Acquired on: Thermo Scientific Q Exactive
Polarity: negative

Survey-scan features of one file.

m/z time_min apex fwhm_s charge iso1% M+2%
301.166 2.54 4.1e5 6 - - -
417.322 2.55 3.7e8 8 1 25 4
146.966 2.55 1.4e6 9 - - -
723.595 2.55 9.2e5 6 - - -
454.171 2.55 4.8e5 5 - - -
456.169 2.55 4.5e5 7 - - -
420.296 2.56 4.0e6 7 1 25 3
417.595 2.56 2.9e6 6 1 25 4
239.060 2.56 9.8e5 7 1 6 6
283.264 2.57 3.3e7 10 1 18 1
80.917 2.57 1.5e7 8 - - -
393.278 2.57 9.7e6 7 1 26 34
437.227 2.57 3.7e6 6 1 24 99
357.301 2.57 1.2e6 9 1 28 -
376.271 2.57 4.3e5 10 1 24 -
78.919 2.58 1.2e7 8 - - -
389.537 2.58 4.5e6 8 1 23 -
409.196 2.58 1.7e6 7 1 27 101
75.008 2.58 5.7e5 61 - - -
410.222 2.58 5.1e5 7 1 23 37
724.598 2.58 4.5e5 6 1 13 -
165.894 2.58 4.5e5 5 - - -
401.291 2.58 4.1e5 8 - - -
389.291 2.59 5.7e8 8 1 23 3
365.247 2.59 6.7e6 8 1 18 29
389.043 2.59 4.5e6 6 1 25 -
695.564 2.59 2.5e6 5 1 39 13
417.048 2.59 2.4e6 3 1 25 -
667.532 2.59 2.0e6 5 1 44 12
329.270 2.59 1.1e6 8 1 30 -
390.045 2.59 1.0e6 6 - - -
223.028 2.59 6.6e5 9 - - -
694.568 2.59 6.4e5 4 - - -
255.233 2.60 3.5e7 9 1 16 -
375.276 2.60 6.7e6 10 1 23 3
392.265 2.60 2.0e6 8 - - -
106.041 2.60 1.6e6 2 - - -
666.536 2.60 5.8e5 4 - - -
83.025 2.60 4.4e5 2 - - -
389.047 2.61 4.8e6 3 1 23 -
417.598 2.61 1.7e6 3 - - -
390.544 2.61 8.6e5 2 1 17 -
361.260 2.62 1.0e7 7 1 19 2
431.301 2.63 1.7e6 6 1 21 -
429.195 2.63 5.0e5 10 - - -
227.202 2.63 4.5e5 12 1 18 -
73.029 2.64 4.5e5 6 - - -
473.218 2.65 5.1e6 7 1 27 4
265.148 2.65 4.2e5 18 - - -
433.317 2.66 1.0e6 5 1 19 -
202.051 2.66 4.3e5 5 - - -
158.061 2.67 1.9e6 9 1 13 -
89.024 2.68 1.2e6 60 - - -
115.921 2.70 5.0e5 17 - - -
126.905 2.71 8.2e5 25 - - -
389.540 2.71 5.4e5 3 - - -
143.108 2.72 1.2e6 76 - - -
116.929 2.73 4.7e5 14 - - -
135.045 2.74 6.5e5 13 1 10 -
174.056 2.74 5.7e5 5 1 9 -
106.041 2.74 5.6e5 2 - - -
491.359 2.74 4.7e5 6 1 36 -
190.051 2.74 4.5e5 5 1 14 -
144.045 2.77 3.6e6 5 1 10 -
172.958 2.77 4.2e5 19 - - -
463.328 2.78 1.0e6 5 1 24 4
146.025 2.81 5.1e5 7 1 8 -
345.088 2.91 7.3e5 8 1 12 -
96.970 2.96 6.5e5 12 - - -
134.895 2.97 3.2e6 9 - - -
92.928 2.97 1.9e6 7 - - -
94.925 2.97 1.4e6 7 - - -
136.892 2.97 1.0e6 9 - - -
159.056 2.97 8.4e5 4 1 8 -
208.935 3.00 1.5e6 12 - - -
210.932 3.00 6.2e5 9 - - -
105.989 3.04 4.8e5 38 - - -
141.017 3.06 2.5e6 22 1 5 1
116.072 3.07 1.1e6 46 - - -
99.006 3.08 5.8e5 21 - - -
155.002 3.09 1.5e6 82 - - -
172.958 3.11 4.7e5 22 - - -
94.981 3.23 4.6e6 59 - - -
119.017 3.24 1.4e6 53 - - -
83.025 3.24 5.0e5 69 - - -
76.970 3.24 4.9e5 59 - - -
157.997 3.27 9.5e5 5 1 5 -
158.124 3.29 9.9e5 8 - - -
86.000 3.30 2.1e6 47 - - -
157.998 3.33 9.9e5 5 1 11 -
163.040 3.33 4.8e5 18 - - -
160.068 3.34 4.5e5 26 1 6 -
158.061 3.38 7.9e7 27 - - -
155.062 3.38 1.7e6 22 - - -
159.064 3.41 8.7e6 27 1 0 -
130.066 3.41 3.0e6 27 1 10 -
158.124 3.41 1.0e6 6 - - -
157.997 3.43 1.0e6 5 - - -
129.056 3.46 2.3e6 28 - - -
144.045 3.47 1.4e7 24 1 10 -
158.125 3.49 9.2e5 5 1 12 -
284.268 3.50 1.6e6 21 - - -
158.124 3.53 1.0e6 7 - - -
283.264 3.54 8.7e6 21 - - -
157.998 3.54 8.8e5 4 - - -
281.249 3.55 1.5e6 39 - - -
158.125 3.58 7.4e5 4 - - -
158.124 3.62 6.2e5 5 - - -
269.249 3.72 4.6e5 35 - - -
213.052 3.73 1.2e6 29 1 8 -
253.217 3.73 1.1e6 35 1 17 -
293.176 3.77 5.5e5 16 - - -
255.233 3.79 1.4e7 25 1 18 1
241.217 3.87 1.3e6 25 1 14 -
146.966 3.88 7.1e5 19 - - -
227.202 3.92 2.1e6 19 1 14 1
119.947 3.95 4.4e5 67 - - -
298.943 3.98 5.2e5 18 1 4 -
135.045 3.99 7.2e5 18 - - -
167.061 3.99 5.8e5 7 1 11 -
199.170 4.00 2.1e6 10 1 14 -
160.040 4.00 9.7e5 25 1 10 -
339.200 4.00 7.5e5 14 1 17 4
159.056 4.00 7.1e5 10 1 10 -
297.244 4.00 4.2e5 9 1 18 -
311.169 4.01 1.3e6 18 1 16 4
325.184 4.01 1.1e6 19 1 17 4
265.148 4.01 6.1e5 16 1 12 4
171.056 4.01 5.2e5 9 1 12 -
297.153 4.02 6.5e5 15 1 14 -
166.051 4.02 4.2e5 6 - - -
345.088 4.04 1.4e6 8 1 11 4
163.076 4.04 7.0e5 6 1 10 -
269.212 4.04 6.0e5 7 1 16 -
174.056 4.07 1.9e6 6 1 11 -
190.051 4.07 1.8e6 7 1 11 16
172.040 4.07 1.3e6 7 1 9 -
218.046 4.07 8.0e5 6 - - -
169.098 4.07 5.0e5 6 - - -
195.976 4.09 1.9e6 7 - - -
140.976 4.09 1.8e6 7 - - -
142.973 4.09 1.8e6 7 - - -
193.979 4.09 1.4e6 7 - - -
197.973 4.09 9.5e5 7 - - -
152.035 4.09 9.2e5 7 1 6 -
182.046 4.09 8.6e5 7 - - -
87.973 4.09 7.2e5 7 - - -
145.041 4.09 6.2e5 7 1 9 -
144.970 4.09 5.6e5 7 - - -
89.970 4.09 5.3e5 7 - - -
164.035 4.09 4.3e5 7 - - -
95.025 4.12 5.0e6 6 1 4 -
241.073 4.12 3.1e6 6 1 12 -
112.052 4.12 1.0e6 122 - - -
265.075 4.12 7.1e5 9 1 11 -
101.061 4.12 6.3e5 56 - - -
115.076 4.14 7.9e5 52 1 6 -
87.045 4.14 4.3e5 168 - - -
94.981 4.19 2.0e6 25 - - -
134.895 4.19 1.4e6 16 - - -
136.892 4.19 4.5e5 16 - - -
208.935 4.21 4.8e5 18 - - -
155.002 4.24 1.1e6 59 - - -
141.017 4.24 7.2e5 54 1 5 -
119.017 4.24 6.0e5 44 1 4 4
330.919 4.26 5.4e5 15 1 21 37
121.041 4.29 1.7e6 9 1 6 -
96.970 4.31 6.2e5 46 - - -
406.167 4.36 9.0e6 10 1 27 3
73.029 4.39 6.5e5 90 1 4 -
106.041 4.97 4.9e5 29 - - -
168.067 6.33 6.5e6 45 1 10 -
150.056 6.33 2.7e6 45 1 8 -
204.043 6.33 1.6e6 43 1 9 31
166.051 6.36 6.0e5 44 - - -
138.056 6.36 4.7e5 46 - - -
106.041 6.38 4.4e5 7 - - -
106.041 6.60 5.9e5 7 - - -
201.055 6.64 4.7e5 21 1 12 37
331.480 6.91 7.7e5 95 - - -
407.989 6.95 8.3e5 59 - - -
382.486 6.95 8.0e5 67 - - -
515.993 6.95 7.1e5 59 1 53 80
498.991 6.95 6.9e5 41 - - -
436.488 6.95 5.4e5 57 - - -
694.002 6.95 4.9e5 39 - - -
491.488 6.95 4.6e5 69 - - -
695.999 6.95 4.6e5 36 - - -
140.976 6.98 1.0e7 62 - - -
142.973 6.98 9.6e6 63 - - -
195.976 6.98 8.4e6 77 - - -
70.946 6.98 7.5e6 54 - - -
193.979 6.98 6.4e6 79 - - -
87.973 6.98 6.2e6 52 - - -
72.943 6.98 5.5e6 62 - - -
89.970 6.98 4.1e6 53 - - -
197.973 6.98 4.1e6 75 - - -
144.970 6.98 3.2e6 62 - - -
301.983 6.98 2.3e6 60 - - -
329.483 6.98 2.0e6 69 - - -
